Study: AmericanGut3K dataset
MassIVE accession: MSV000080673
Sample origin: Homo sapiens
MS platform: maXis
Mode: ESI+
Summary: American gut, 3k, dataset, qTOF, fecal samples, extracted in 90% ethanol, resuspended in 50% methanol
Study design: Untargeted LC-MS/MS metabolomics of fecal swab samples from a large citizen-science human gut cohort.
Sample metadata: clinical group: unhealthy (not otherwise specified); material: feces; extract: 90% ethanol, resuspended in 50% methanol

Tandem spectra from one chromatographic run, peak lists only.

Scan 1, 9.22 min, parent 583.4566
strong (>30%): 583.454
weak (<5%): 85.105 87.042 98.987 137.136 165.092 175.133 185.116 207.135 233.173 246.919 283.247 307.320 313.300 322.284 359.938 435.358 476.008 564.575 580.581 581.413 581.911

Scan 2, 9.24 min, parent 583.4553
strong (>30%): 583.457
weak (<5%): 88.047 99.129 115.054 117.091 118.091 124.088 151.047 244.050 324.306 349.084 369.366 401.263 502.479 525.085 558.015 562.554 580.481 581.317 581.420 581.483 581.909

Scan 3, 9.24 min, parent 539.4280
strong (>30%): 539.429
medium (5-30%): 282.279 537.537
weak (<5%): 98.984 104.105 121.105 133.089 151.127 167.066 179.106 182.896 203.132 267.179 283.271 299.311 311.291 383.369 398.192 429.393 521.525 524.504 533.502

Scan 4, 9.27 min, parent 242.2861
strong (>30%): 242.284
medium (5-30%): 85.100
weak (<5%): 86.102 153.097 171.083 187.078 192.114

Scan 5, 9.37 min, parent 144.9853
strong (>30%): 121.966 144.982
medium (5-30%): 85.038 103.957 104.045 122.972 123.967 131.961
weak (<5%): 87.017 132.961

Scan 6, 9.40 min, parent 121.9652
strong (>30%): 121.966
medium (5-30%): 83.061 97.075

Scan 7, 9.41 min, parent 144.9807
strong (>30%): 121.965 144.983
medium (5-30%): 104.046 131.963

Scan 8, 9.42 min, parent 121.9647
strong (>30%): 121.966
medium (5-30%): 81.070

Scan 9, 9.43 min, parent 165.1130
strong (>30%): 124.087 165.110
medium (5-30%): 83.057 125.071 126.061 131.071 149.088

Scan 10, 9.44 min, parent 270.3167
strong (>30%): 270.317
medium (5-30%): 85.102
weak (<5%): 226.254 230.139

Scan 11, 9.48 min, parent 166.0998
strong (>30%): 124.087 166.098
medium (5-30%): 84.045 125.071 125.089
weak (<5%): 85.047 123.091 148.080 149.074

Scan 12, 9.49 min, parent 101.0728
strong (>30%): 101.071
medium (5-30%): 100.074

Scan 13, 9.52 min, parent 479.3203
strong (>30%): 98.984 479.325
medium (5-30%): 93.070 116.994 168.041 189.092 235.983 262.219 267.170 294.247 311.149 317.293 391.404 393.824 421.241 431.351 433.154 435.361 476.442 476.522 477.295 477.442

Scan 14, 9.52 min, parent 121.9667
strong (>30%): 82.062 121.963
medium (5-30%): 83.058 95.090

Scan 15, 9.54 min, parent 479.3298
strong (>30%): 98.984 479.325
medium (5-30%): 124.935 255.162 267.179 311.151 417.427 431.334 435.371
weak (<5%): 116.997 125.093 153.008 161.096 227.199 256.258 262.215 279.222 283.174 312.141 409.987 436.359 436.987

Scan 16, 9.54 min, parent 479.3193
strong (>30%): 98.985 479.325
medium (5-30%): 116.992 124.940 181.102 198.194 311.134 419.189 431.348 435.357 436.353 477.025
weak (<5%): 87.043 142.948 213.139 267.174 291.841 312.320 419.445 456.870 461.378 476.401

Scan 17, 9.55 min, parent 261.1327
strong (>30%): 261.130
medium (5-30%): 126.026 173.098 175.101 194.080 202.025 219.133
weak (<5%): 175.069 176.065

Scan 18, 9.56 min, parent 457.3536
strong (>30%): 119.087 175.134 205.099 212.198 268.168 296.328 334.254 337.049 411.267 412.296 415.209 454.368 455.238 455.329 455.400

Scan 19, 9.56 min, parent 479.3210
strong (>30%): 98.985 479.323
medium (5-30%): 85.102 87.043 116.997 256.259 267.169 420.231 435.362 477.407
weak (<5%): 183.116 204.927 268.178 326.340 361.921 365.065 404.173 420.137 430.452 436.371 476.314 477.373

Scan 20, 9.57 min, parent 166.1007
strong (>30%): 124.088 166.099
weak (<5%): 100.095 123.077 125.079 126.085 127.085 148.084

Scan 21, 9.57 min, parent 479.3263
strong (>30%): 98.985 479.324
medium (5-30%): 125.134 228.236 361.238 431.353 432.359 435.362
weak (<5%): 123.116 124.934 133.088 201.065 229.239 242.000 256.268 267.167 356.071 422.305 431.014 437.372 464.832 477.421

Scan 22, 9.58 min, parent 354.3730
strong (>30%): 354.376
medium (5-30%): 103.075 188.124 283.181
weak (<5%): 89.077 175.130 265.142 284.298 298.314 321.085

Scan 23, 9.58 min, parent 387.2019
strong (>30%): 387.202
medium (5-30%): 95.086 109.066 340.333 341.188 369.063 385.166 385.233 385.253
weak (<5%): 89.061 133.087 180.872 284.152 294.316 371.227 382.182

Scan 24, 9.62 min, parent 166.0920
strong (>30%): 124.087
medium (5-30%): 125.072
weak (<5%): 83.057 84.043 107.059 122.083 123.078

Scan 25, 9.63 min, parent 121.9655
strong (>30%): 121.967
weak (<5%): 106.066

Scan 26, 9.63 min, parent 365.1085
strong (>30%): 365.103
medium (5-30%): 155.063 162.986 183.186 186.078 274.067 305.079 317.084 320.340 347.095 347.124
weak (<5%): 184.189

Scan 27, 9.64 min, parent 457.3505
strong (>30%): 91.054 143.082 156.990 158.108 203.090 227.107 274.905 284.187 301.172 319.009 347.187 396.943 413.313 454.449 455.256 455.332
medium (5-30%): 234.026 454.725 455.045 455.753

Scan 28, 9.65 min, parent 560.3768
strong (>30%): 124.084 126.067 184.901 303.178 341.915 457.277 516.331 540.526 560.381
medium (5-30%): 153.130 200.955 233.176 308.781 310.318 317.249 362.330 475.393 511.392 538.491 557.367 558.488 558.570

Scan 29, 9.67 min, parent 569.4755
strong (>30%): 569.472
medium (5-30%): 86.096 200.111 222.966 264.265 279.290 282.297 283.270 311.313 333.319 371.227 523.429 548.526 549.508 550.524 552.571 566.568 567.357 567.414
weak (<5%): 210.117 300.288 312.332

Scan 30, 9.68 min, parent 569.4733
strong (>30%): 101.065 131.089 166.130 184.888 227.198 282.290 295.267 310.315 311.313 312.330 347.087 419.897 447.050 467.364 566.560 567.447 567.491
medium (5-30%): 240.980 267.048 521.495 567.297 567.413
